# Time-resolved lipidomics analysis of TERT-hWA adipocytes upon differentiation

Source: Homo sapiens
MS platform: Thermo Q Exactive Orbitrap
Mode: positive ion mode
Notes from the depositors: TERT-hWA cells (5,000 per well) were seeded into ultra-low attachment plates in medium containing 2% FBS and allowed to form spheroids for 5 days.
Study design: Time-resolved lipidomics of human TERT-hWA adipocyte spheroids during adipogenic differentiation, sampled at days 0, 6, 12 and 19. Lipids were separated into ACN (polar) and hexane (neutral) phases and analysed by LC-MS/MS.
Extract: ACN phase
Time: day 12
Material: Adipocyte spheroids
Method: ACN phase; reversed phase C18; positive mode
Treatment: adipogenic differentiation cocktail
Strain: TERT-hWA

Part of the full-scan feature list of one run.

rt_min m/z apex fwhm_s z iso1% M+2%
10.68 576.5000 5.7e4 27 - - -
10.68 336.2380 4.4e4 57 - - -
10.72 774.2548 1.0e5 16 - - -
10.72 744.4943 1.0e5 22 - - -
10.72 393.2883 8.6e4 76 - - -
10.72 561.4488 8.5e4 16 - - -
10.72 775.2556 8.4e4 14 - - -
10.72 768.4901 6.8e4 11 - - -
10.72 400.2335 4.7e4 99 - - -
10.72 414.3135 4.5e4 11 - - -
10.72 377.3261 4.1e4 22 - - -
10.77 295.2267 6.4e4 116 - - -
10.77 296.2436 4.9e4 148 - - -
10.77 389.3465 4.1e4 108 - - -
10.81 745.4944 1.4e5 14 - - -
10.81 786.4637 1.2e5 14 - - -
10.81 777.5667 1.1e5 16 - - -
10.81 824.5235 1.1e5 11 - - -
10.81 572.4886 8.6e4 11 - - -
10.81 854.4492 7.5e4 14 - - -
10.81 767.6273 5.1e4 13 - - -
10.86 663.4088 1.3e5 11 - - -
10.86 796.5267 1.2e5 11 - - -
10.90 580.4945 1.1e5 22 - - -
10.90 794.5690 8.9e4 11 - - -
10.90 332.9994 6.0e4 40 - - -
10.90 270.3157 5.1e4 27 - - -
10.95 834.6007 1.6e5 24 1 52 -
10.95 585.4498 1.2e5 21 - - -
10.95 608.5259 8.9e4 27 - - -
10.95 670.1526 7.0e4 11 - - -
10.95 489.3949 5.9e4 19 - - -
10.95 627.2173 3.9e4 19 - - -
10.99 762.8207 4.1e4 21 - - -
11.04 692.5592 4.6e4 19 - - -
11.13 740.5572 6.5e4 30 - - -
11.13 684.8045 4.2e4 24 - - -
11.13 408.9183 4.2e4 21 - - -
11.17 689.5325 5.4e4 13 - - -
11.17 480.3538 4.0e4 48 - - -
11.22 630.8053 4.4e4 30 - - -
11.22 390.2493 3.6e4 24 - - -
11.26 518.5156 7.6e4 19 - - -
11.26 876.5705 7.1e4 27 1 52 -
11.26 576.5569 5.4e4 13 - - -
11.26 462.1472 4.6e4 37 - - -
11.26 316.2486 4.0e4 48 - - -
11.26 546.3438 4.0e4 24 - - -
11.26 352.1030 3.6e4 16 - - -
11.26 367.1732 3.5e4 16 - - -
11.31 560.5025 1.4e5 13 - - -
11.31 560.4720 1.1e5 16 - - -
11.31 766.5365 1.0e5 16 1 48 -
11.31 538.5206 1.0e5 11 - - -
11.31 553.3701 6.3e4 11 - - -
11.31 359.2544 6.0e4 252 - - -
11.31 373.1398 4.9e4 159 - - -
11.31 360.3113 4.1e4 48 - - -
11.31 406.3298 4.0e4 175 - - -
11.31 381.1889 3.7e4 19 - - -
11.35 986.5302 5.7e4 19 - - -
11.35 452.3376 4.3e4 45 - - -
11.35 299.2585 4.3e4 86 - - -
11.35 384.3477 4.1e4 124 - - -
11.39 760.5146 1.5e5 32 1 46 -
11.39 798.5413 9.2e4 24 1 46 -
11.39 918.5439 9.1e4 29 1 56 -
11.39 730.5756 7.1e4 54 - - -
11.39 455.3142 4.0e4 56 - - -
11.39 288.9224 3.5e4 45 - - -
11.44 760.5289 1.2e5 32 1 40 -
11.44 840.5262 5.9e4 21 - - -
11.44 350.2179 5.7e4 252 - - -
11.44 760.4935 4.8e4 19 - - -
11.44 286.2745 4.0e4 48 - - -
11.48 830.4912 8.8e4 16 - - -
11.48 794.5704 8.1e4 27 1 57 -
11.48 898.4784 4.9e4 11 - - -
11.48 409.2342 3.9e4 16 - - -
11.48 408.3109 3.7e4 35 - - -
11.53 688.5279 1.5e5 21 1 41 -
11.53 790.5351 1.3e5 13 - - -
11.53 812.5186 5.7e4 11 - - -
11.53 692.5229 5.0e4 11 - - -
11.57 276.1194 5.1e4 729 - - -
11.57 328.3214 4.7e4 282 - - -
11.57 399.2506 3.9e4 32 - - -
11.62 404.2650 3.7e4 21 - - -
11.62 294.2644 3.2e4 21 - - -
11.66 738.6246 8.1e4 13 - - -
11.66 309.1313 4.0e4 35 - - -
11.66 366.2643 3.8e4 32 - - -
11.71 415.1861 4.4e4 127 - - -
11.71 258.2068 4.2e4 51 - - -
11.71 343.1735 3.8e4 19 - - -
11.71 830.8097 3.7e4 21 - - -
11.75 276.1810 4.1e4 45 - - -
11.84 748.5859 6.9e4 46 - - -
11.84 480.1586 3.7e4 21 - - -
11.84 373.0701 3.2e4 38 - - -
